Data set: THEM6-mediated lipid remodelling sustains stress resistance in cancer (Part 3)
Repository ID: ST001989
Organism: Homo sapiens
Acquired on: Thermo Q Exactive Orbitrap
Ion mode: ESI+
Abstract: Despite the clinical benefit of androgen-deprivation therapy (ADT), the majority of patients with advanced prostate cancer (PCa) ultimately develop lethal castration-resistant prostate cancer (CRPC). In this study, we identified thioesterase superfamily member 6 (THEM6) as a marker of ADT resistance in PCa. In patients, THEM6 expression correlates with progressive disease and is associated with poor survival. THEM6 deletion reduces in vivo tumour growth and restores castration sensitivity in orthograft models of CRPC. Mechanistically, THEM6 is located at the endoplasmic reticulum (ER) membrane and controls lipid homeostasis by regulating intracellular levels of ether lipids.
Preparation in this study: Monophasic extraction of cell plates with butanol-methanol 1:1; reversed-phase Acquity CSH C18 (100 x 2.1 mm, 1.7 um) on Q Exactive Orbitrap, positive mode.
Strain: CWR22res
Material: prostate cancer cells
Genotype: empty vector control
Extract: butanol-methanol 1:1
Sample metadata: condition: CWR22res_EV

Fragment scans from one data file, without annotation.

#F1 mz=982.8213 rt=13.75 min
strong (>30%): 184.0730
medium (5-30%): 74.9756 181.8523 203.0308 218.1553 236.8112 272.2594 274.7741 448.1374 473.3163 484.3672 785.8322 859.7442 883.7437

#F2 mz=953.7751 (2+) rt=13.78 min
strong (>30%): 299.0622 355.0688 359.0284 371.1006 429.0891
medium (5-30%): 138.9287 149.0442 164.2437 182.4323 223.0627 225.0416 238.5771 239.0943 285.0090 286.0103 300.0601 356.0702 357.0687 360.0301 372.1021 373.0988 415.0339 430.0909 431.0865
weak (<5%): 140.0681 148.4994

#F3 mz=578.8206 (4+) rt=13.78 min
strong (>30%): 382.8647
medium (5-30%): 164.9289 183.4218 259.9669 265.0865 283.7314 284.8875 299.4094 310.1506 324.7362 365.3712 455.6514 499.1560 504.5598 1288.3433 1447.8236 1979.7911

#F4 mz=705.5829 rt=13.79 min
strong (>30%): 705.5792
medium (5-30%): 50.0300 80.0129 103.1277 477.6544 504.4449 522.4437

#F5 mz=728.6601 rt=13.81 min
strong (>30%): 64.0247 72.0402 89.1071 97.8953 152.1880 220.1371 313.2139 322.9722 333.2499 609.8125

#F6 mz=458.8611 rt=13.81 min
strong (>30%): 262.9059
medium (5-30%): 142.9485 164.9298 244.8961 383.2882
weak (<5%): 65.0858 117.1168 185.9556 446.8354

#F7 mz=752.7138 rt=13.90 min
strong (>30%): 262.9080 313.2724 717.6686
medium (5-30%): 65.0060 220.2512 249.7395 360.8807 433.7900 479.4402 647.3060

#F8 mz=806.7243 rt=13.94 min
strong (>30%): 57.7976 72.3401 74.2607 75.0848 82.7663 84.3564 105.2295 108.6665 227.6699 306.5672 535.4736

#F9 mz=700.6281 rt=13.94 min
strong (>30%): 143.0156
medium (5-30%): 55.0180 92.9095 115.0210 132.8478 161.0260 232.7371 325.3641 372.9200 553.0896

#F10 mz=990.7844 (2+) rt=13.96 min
strong (>30%): 299.0617 355.0678 356.0683 357.0687 359.0279
medium (5-30%): 153.1097 153.1287 166.9049 188.0072 214.7933 223.0633 225.0411 264.8933 285.0085 360.0298 361.0276 371.1022 372.1017 429.0871 430.0880 616.9446 622.1736 1647.2897

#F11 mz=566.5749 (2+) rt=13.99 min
strong (>30%): 566.5731
medium (5-30%): 107.5512 166.6374 167.3805 206.8235 245.6714 268.2993 312.2886 340.3191 343.3679 433.4394
weak (<5%): 82.2693

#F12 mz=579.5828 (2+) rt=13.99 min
strong (>30%): 579.5800
medium (5-30%): 268.2982 338.3040 340.3185 430.4424
weak (<5%): 136.5079 158.1277 202.8542 207.3477 274.1648 326.8066 479.8179 781.0639 888.2211 948.6950

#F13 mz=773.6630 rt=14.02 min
strong (>30%): 713.6862 773.6543
medium (5-30%): 67.0583 107.0553 154.1299 394.3740 474.7553

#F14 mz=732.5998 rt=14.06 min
strong (>30%): 55.0181 120.9775 192.9987 445.2770
medium (5-30%): 74.8768 174.9880 384.3143 493.6651 674.8822

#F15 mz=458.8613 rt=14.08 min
strong (>30%): 262.9062
medium (5-30%): 164.9299 244.8952
weak (<5%): 66.9863 88.9811 93.9170 387.2292 430.1854

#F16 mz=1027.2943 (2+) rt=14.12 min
strong (>30%): 285.0085 299.0613 355.0689 359.0276 429.0884
medium (5-30%): 147.1766 162.3869 182.5449 200.7248 201.4494 211.0721 223.0630 279.5574 286.0089 291.7182 343.6027 356.0702 360.0305 371.1009 430.0880 447.0955 504.8535 513.6589 1035.1604 1606.8479

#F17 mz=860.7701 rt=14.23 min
strong (>30%): 561.4851 575.4960 589.5176
medium (5-30%): 98.9671 316.2076 448.8606 477.3151 525.1443

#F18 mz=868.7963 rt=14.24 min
strong (>30%): 551.4990 577.5154 726.8865
medium (5-30%): 65.0002 98.0769 102.8589 216.8152 254.8813 312.7459 548.5204 566.1697 712.9847

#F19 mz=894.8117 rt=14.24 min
strong (>30%): 577.5172
medium (5-30%): 100.0759 219.8340 287.8626 350.3745 502.8242

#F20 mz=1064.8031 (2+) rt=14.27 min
strong (>30%): 299.0627 355.0675 356.0714 359.0299 371.1013 429.0903
medium (5-30%): 175.5962 284.6254 285.0104 294.2621 300.0614 357.0625 360.0276 553.7078 595.5917 629.3370 785.6918 1165.7883 1330.7965 1760.1952

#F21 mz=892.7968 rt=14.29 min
strong (>30%): 76.7631 89.1437 92.4742 119.4619 144.6246 294.0439 331.5446 441.5585 577.5162

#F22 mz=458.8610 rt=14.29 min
strong (>30%): 262.9059
medium (5-30%): 164.9297 244.8956
weak (<5%): 67.0166 81.9192 162.9411 207.8154 291.9832 302.8278 327.2042 408.9219

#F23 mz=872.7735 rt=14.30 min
strong (>30%): 382.8651
medium (5-30%): 67.0271 73.9571 84.9219 224.9230 250.7972 542.1139 603.5297 828.7713

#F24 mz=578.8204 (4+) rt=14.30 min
strong (>30%): 382.8643
medium (5-30%): 284.8895 306.3002 364.8550 374.2548 376.1730 382.9083 805.8549 821.4227 1007.4857 1026.6855 1559.6619
weak (<5%): 204.8313

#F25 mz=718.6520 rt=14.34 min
strong (>30%): 68.0518 69.5397 91.2923 111.7066 218.5594 408.5972 520.6127 521.0680

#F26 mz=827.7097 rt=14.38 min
strong (>30%): 827.7068
medium (5-30%): 132.9564 159.9862 475.3925 556.9053 719.4034

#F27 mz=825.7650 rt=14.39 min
strong (>30%): 524.4723 525.4751 526.4812 550.4854 551.4899 552.4973 553.5055 578.5123 579.5206 580.5242
medium (5-30%): 127.0767 499.1970 554.5112

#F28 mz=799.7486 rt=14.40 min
strong (>30%): 525.4760 526.4797 553.5052 554.5094
medium (5-30%): 94.0122 94.9072 389.3651 562.4562 598.4445 684.4548 764.2166

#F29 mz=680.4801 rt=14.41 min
strong (>30%): 551.3270 607.3846 663.4528
medium (5-30%): 118.9379 179.1131 456.8244 544.9882

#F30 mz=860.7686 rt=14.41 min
strong (>30%): 195.0538 240.2951 282.2985 458.4524 652.1101
